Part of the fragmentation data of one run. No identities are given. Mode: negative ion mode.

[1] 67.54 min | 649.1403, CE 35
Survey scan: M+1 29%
[287.117, 32]
[302.201, 30]
[417.170, 41]
[457.524, 53]
[515.912, 21]
[546.418, 22]
[549.333, 21]
[565.154, 33]
[568.958, 69]
[576.339, 28]
[585.803, 24]
[599.444, 23]
[603.378, 34]
[604.486, 109]
[605.408, 186]
[606.158, 999]
[606.883, 40]
[614.358, 26]
[626.885, 55]
[631.401, 51]
[632.415, 58]
[634.058, 24]

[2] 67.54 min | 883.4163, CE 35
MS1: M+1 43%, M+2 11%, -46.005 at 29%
[320.093, 111]
[487.253, 252]
[504.203, 163]
[581.189, 97]
[607.401, 65]
[674.938, 168]
[680.286, 121]
[694.828, 86]
[706.378, 186]
[717.466, 418]
[751.158, 268]
[766.228, 276]
[796.717, 127]
[825.459, 97]
[840.122, 80]
[866.048, 999]

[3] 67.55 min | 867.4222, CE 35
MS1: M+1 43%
[326.224, 75]
[607.305, 123]
[687.600, 432]
[691.409, 166]
[747.680, 165]
[777.537, 55]
[780.881, 145]
[783.202, 133]
[785.482, 138]
[787.631, 49]
[789.409, 207]
[791.109, 81]
[803.131, 127]
[807.391, 999]
[821.086, 66]
[823.499, 320]
[831.124, 70]
[833.456, 154]
[849.234, 397]

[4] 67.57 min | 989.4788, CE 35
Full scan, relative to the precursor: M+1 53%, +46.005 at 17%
[291.029, 69]
[308.178, 74]
[309.189, 999]
[781.265, 22]
[881.033, 111]
[927.347, 211]
[945.229, 47]
[971.199, 334]

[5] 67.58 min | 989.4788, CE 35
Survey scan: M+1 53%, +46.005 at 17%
[291.023, 26]
[308.033, 86]
[309.180, 999]
[309.987, 328]
[756.184, 37]
[881.971, 46]
[897.411, 24]
[916.675, 35]
[928.187, 125]
[931.118, 38]
[945.343, 34]
[946.074, 74]
[972.241, 319]

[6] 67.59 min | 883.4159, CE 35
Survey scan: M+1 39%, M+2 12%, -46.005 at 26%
[471.193, 221]
[648.633, 312]
[660.049, 262]
[672.394, 167]
[706.583, 548]
[730.304, 223]
[750.321, 127]
[820.085, 558]
[821.985, 450]
[838.177, 961]
[840.354, 999]
[852.879, 567]
[856.285, 638]
[865.552, 140]
[866.518, 167]

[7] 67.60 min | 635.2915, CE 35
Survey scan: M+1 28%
[181.207, 37]
[257.040, 212]
[274.130, 46]
[275.100, 999]
[284.009, 115]
[285.136, 24]
[299.190, 652]
[341.192, 33]
[345.415, 23]
[359.359, 131]
[489.000, 27]
[503.109, 24]
[575.293, 97]
[590.979, 30]
[593.136, 256]
[603.017, 21]
[617.230, 79]

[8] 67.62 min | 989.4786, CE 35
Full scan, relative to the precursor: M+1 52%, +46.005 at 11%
[291.110, 50]
[309.038, 999]
[309.976, 223]
[882.266, 30]
[912.517, 20]
[919.022, 32]
[928.428, 174]
[938.515, 24]
[944.737, 26]
[972.199, 209]

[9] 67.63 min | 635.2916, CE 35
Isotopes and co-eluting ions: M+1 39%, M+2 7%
[212.957, 53]
[257.099, 195]
[275.030, 999]
[284.085, 185]
[299.151, 591]
[308.959, 39]
[359.178, 223]
[505.103, 49]
[573.448, 25]
[575.281, 186]
[591.178, 23]
[593.230, 190]
[616.964, 29]

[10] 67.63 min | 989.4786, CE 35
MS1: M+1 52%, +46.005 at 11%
[290.930, 87]
[304.297, 22]
[309.126, 999]
[310.010, 444]
[311.071, 462]
[545.374, 104]
[587.545, 59]
[625.258, 22]
[636.944, 38]
[639.540, 61]
[659.340, 59]
[685.407, 22]
[748.150, 50]
[823.751, 33]
[857.514, 148]
[861.378, 146]
[885.507, 36]
[893.350, 22]
[929.423, 26]
[939.355, 33]
[940.606, 40]
[945.015, 29]
[945.730, 56]
[946.601, 38]
[948.581, 47]
[957.251, 36]
[973.303, 416]

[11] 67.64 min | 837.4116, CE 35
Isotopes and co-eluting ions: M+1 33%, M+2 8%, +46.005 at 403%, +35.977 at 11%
[323.101, 29]
[397.214, 114]
[415.148, 100]
[559.194, 999]
[577.280, 481]
[792.955, 33]

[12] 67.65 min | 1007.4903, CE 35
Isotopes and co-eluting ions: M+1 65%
[478.169, 153]
[525.234, 999]
[535.607, 297]
[563.295, 754]
[587.238, 299]
[605.223, 201]
[645.115, 361]
[687.339, 331]
[721.581, 153]
[731.147, 477]
[771.240, 188]
[775.625, 767]
[861.047, 603]
[867.032, 602]
[963.378, 620]
[965.643, 299]
[977.381, 168]
[980.197, 315]
[986.891, 201]
[988.700, 185]

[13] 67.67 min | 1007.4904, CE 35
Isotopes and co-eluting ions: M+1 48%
[309.242, 876]
[311.015, 588]
[341.029, 415]
[542.255, 176]
[588.034, 999]
[605.309, 285]
[704.229, 554]
[759.051, 325]
[887.381, 545]
[901.216, 360]
[922.499, 742]
[963.210, 138]
[987.123, 138]
[988.952, 232]

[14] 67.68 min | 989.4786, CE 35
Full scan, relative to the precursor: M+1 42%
[276.203, 71]
[291.798, 48]
[309.159, 988]
[310.137, 344]
[311.129, 999]
[605.391, 41]
[689.590, 43]
[733.253, 77]
[781.251, 30]
[845.287, 32]
[881.105, 63]
[882.818, 37]
[915.426, 24]
[929.366, 542]
[944.834, 48]
[947.467, 100]
[973.268, 625]

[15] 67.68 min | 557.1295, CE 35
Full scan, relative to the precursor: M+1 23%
[349.179, 21]
[471.093, 38]
[513.206, 999]
[539.013, 21]

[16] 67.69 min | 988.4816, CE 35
[289.780, 37]
[308.193, 999]
[387.295, 29]
[473.928, 37]
[766.364, 26]
[880.851, 161]
[900.328, 86]
[904.242, 24]
[926.454, 20]
[935.495, 86]
[969.557, 56]
[970.427, 277]

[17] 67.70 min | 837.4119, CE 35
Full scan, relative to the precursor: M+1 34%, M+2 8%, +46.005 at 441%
[322.982, 37]
[397.286, 195]
[415.156, 124]
[543.507, 25]
[558.613, 32]
[559.247, 999]
[577.228, 680]
[592.590, 22]
[637.409, 27]
[675.218, 42]
[792.843, 44]

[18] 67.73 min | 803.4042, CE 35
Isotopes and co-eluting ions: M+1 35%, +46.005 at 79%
[397.158, 55]
[415.369, 29]
[545.312, 48]
[591.248, 85]
[609.185, 46]
[617.162, 21]
[655.059, 26]
[757.612, 30]
[759.217, 38]
[785.356, 999]

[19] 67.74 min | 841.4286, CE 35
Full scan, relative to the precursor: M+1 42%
[249.272, 145]
[253.101, 203]
[267.280, 158]
[285.132, 970]
[359.254, 33]
[373.181, 28]
[429.336, 51]
[484.962, 30]
[498.968, 26]
[503.217, 999]
[504.243, 38]
[517.315, 29]
[521.236, 464]
[591.412, 32]
[609.299, 310]
[614.348, 28]
[733.382, 22]
[753.119, 309]
[753.728, 68]
[756.930, 37]
[797.405, 40]
[803.142, 29]
[823.109, 64]
[832.444, 35]

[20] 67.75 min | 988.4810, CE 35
[308.093, 999]
[454.425, 62]
[540.031, 62]
[547.229, 45]
[814.732, 70]
[827.937, 23]
[900.267, 139]
[906.819, 42]
[912.378, 62]
[926.745, 83]
[944.320, 57]
[952.105, 50]
[970.473, 399]

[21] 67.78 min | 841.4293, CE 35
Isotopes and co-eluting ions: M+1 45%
[249.258, 157]
[253.087, 135]
[267.051, 193]
[284.075, 50]
[285.164, 750]
[311.082, 44]
[373.203, 23]
[411.190, 21]
[413.203, 22]
[429.316, 80]
[484.703, 37]
[485.471, 26]
[503.237, 999]
[517.332, 75]
[521.335, 362]
[590.583, 26]
[609.207, 216]
[678.996, 38]
[753.217, 328]
[822.691, 24]

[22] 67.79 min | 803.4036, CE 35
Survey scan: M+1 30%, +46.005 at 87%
[397.355, 50]
[591.184, 40]
[608.984, 23]
[757.531, 51]
[759.365, 44]
[767.210, 41]
[785.441, 999]

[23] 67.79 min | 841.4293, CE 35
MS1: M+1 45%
[248.987, 105]
[250.206, 101]
[253.129, 120]
[253.929, 52]
[267.239, 125]
[285.144, 999]
[286.213, 443]
[311.088, 28]
[312.158, 24]
[392.219, 63]
[429.288, 31]
[440.531, 24]
[503.278, 550]
[504.303, 618]
[517.280, 39]
[521.223, 308]
[522.377, 459]
[550.247, 28]
[609.267, 107]
[610.376, 64]
[662.280, 27]
[731.952, 42]
[754.199, 407]
[761.907, 28]
[797.602, 72]
[824.515, 99]

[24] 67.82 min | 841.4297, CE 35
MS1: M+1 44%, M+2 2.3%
[249.289, 161]
[253.174, 307]
[254.174, 110]
[267.145, 113]
[268.102, 119]
[285.173, 547]
[286.230, 264]
[311.175, 36]
[332.400, 49]
[373.136, 36]
[411.467, 81]
[430.295, 52]
[485.967, 71]
[503.236, 999]
[504.379, 544]
[518.396, 70]
[521.339, 202]
[522.206, 332]
[609.327, 140]
[610.248, 181]
[726.463, 43]
[728.889, 54]
[736.181, 39]
[754.354, 546]
[768.952, 50]
[786.662, 58]
[796.613, 52]
[804.171, 48]

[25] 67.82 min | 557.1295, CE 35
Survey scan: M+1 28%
[349.288, 22]
[471.344, 22]
[510.502, 26]
[513.098, 999]
[538.440, 33]

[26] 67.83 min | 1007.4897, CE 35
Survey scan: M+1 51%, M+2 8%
[309.284, 683]
[472.806, 650]
[841.573, 695]
[914.315, 754]
[985.973, 823]
[990.242, 999]

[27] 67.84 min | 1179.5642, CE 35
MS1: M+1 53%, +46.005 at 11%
[953.343, 262]
[971.774, 114]
[1045.312, 217]
[1063.323, 522]
[1073.684, 340]
[1089.434, 73]
[1091.062, 93]
[1117.460, 999]
[1147.581, 163]
[1160.838, 916]
[1161.448, 193]
[1164.057, 60]

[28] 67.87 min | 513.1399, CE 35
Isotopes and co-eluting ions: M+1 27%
[163.018, 335]
[197.187, 42]
[205.006, 29]
[220.937, 26]
[231.060, 29]
[265.268, 25]
[283.273, 45]
[312.102, 30]
[349.242, 999]
[367.050, 48]
[379.383, 40]
[381.137, 21]
[409.308, 41]
[424.201, 27]
[428.817, 23]
[435.713, 35]
[453.217, 36]
[466.377, 35]
[467.252, 108]
[468.537, 106]
[469.269, 325]
[471.052, 25]
[477.711, 29]
[492.972, 40]
[494.420, 36]
[495.280, 62]

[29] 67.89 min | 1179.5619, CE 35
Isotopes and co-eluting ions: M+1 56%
[593.496, 167]
[869.237, 414]
[991.795, 634]
[1050.335, 802]
[1055.138, 487]
[1067.375, 343]
[1099.200, 196]
[1117.466, 738]
[1130.634, 311]
[1137.331, 182]
[1161.138, 999]
[1161.788, 310]

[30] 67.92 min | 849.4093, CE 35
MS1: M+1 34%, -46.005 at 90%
[550.836, 349]
[563.305, 658]
[563.981, 187]
[605.254, 241]
[625.441, 256]
[640.847, 224]
[673.960, 511]
[701.568, 206]
[713.348, 707]
[716.912, 260]
[733.406, 973]
[739.383, 223]
[757.466, 360]
[785.628, 252]
[803.088, 842]
[805.351, 987]
[807.419, 999]
[817.258, 716]

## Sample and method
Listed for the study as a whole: Petroselinum crispum, blank sample
Mass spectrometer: LTQ-FT (Thermo Fisher Scientific)
Sample: tissue: shoot; treatment: greenhouse grown, 15N labeled; organism: Petroselinum crispum; cultivar: Paramount
Study: LC-MS analysis of parsley
